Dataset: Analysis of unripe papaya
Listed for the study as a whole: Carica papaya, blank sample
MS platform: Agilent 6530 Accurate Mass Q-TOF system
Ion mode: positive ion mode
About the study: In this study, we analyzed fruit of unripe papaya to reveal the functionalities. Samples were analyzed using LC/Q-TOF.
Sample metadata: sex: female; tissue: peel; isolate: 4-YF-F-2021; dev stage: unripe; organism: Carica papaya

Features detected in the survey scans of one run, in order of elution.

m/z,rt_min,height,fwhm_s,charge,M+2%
660.487,35.98,1.4e3,6,-,-
444.392,35.99,1.5e3,9,-,-
408.309,36.00,1.7e3,3,-,-
420.319,36.00,1.5e3,5,-,-
476.358,36.01,1.8e3,9,-,-
246.241,36.01,1.3e3,9,-,-
924.015,36.04,2.1e3,21,-,-
228.195,36.05,1.6e3,20,-,-
391.285,36.06,2.1e3,19,-,-
616.463,36.08,1.8e3,37,-,-
420.322,36.10,2.0e3,9,-,-
642.499,36.10,1.2e3,3,-,-
352.307,36.10,2.0e3,20,-,-
550.628,36.13,1.2e3,39,-,-
158.964,36.15,1.3e3,5,-,-
274.271,36.15,1.5e3,2,-,-
336.310,36.16,1.4e3,7,-,-
672.525,36.16,1.7e3,11,-,-
218.210,36.17,1.7e3,10,-,-
420.325,36.18,1.4e3,2,-,-
246.242,36.18,1.3e3,10,-,-
115.086,36.19,1.2e3,4,-,-
660.492,36.20,1.5e3,5,-,-
408.363,36.20,1.2e3,3,-,-
490.391,36.20,1.3e3,2,-,-
274.273,36.21,1.9e3,21,-,-
924.013,36.21,2.2e3,21,-,-
98.060,36.21,1.2e3,15,-,-
512.416,36.22,1.2e3,7,-,-
424.360,36.24,1.5e3,5,-,-
628.493,36.25,1.3e3,2,-,-
327.252,36.26,2.1e3,12,-,-
218.211,36.27,1.9e3,10,-,-
642.499,36.27,1.4e3,16,-,-
308.278,36.29,1.4e3,18,-,-
424.358,36.31,1.6e3,2,-,-
628.497,36.32,2.0e3,6,-,-
424.361,36.34,1.4e3,3,-,-
336.310,36.35,1.2e3,9,-,-
391.285,36.35,1.8e3,18,-,-
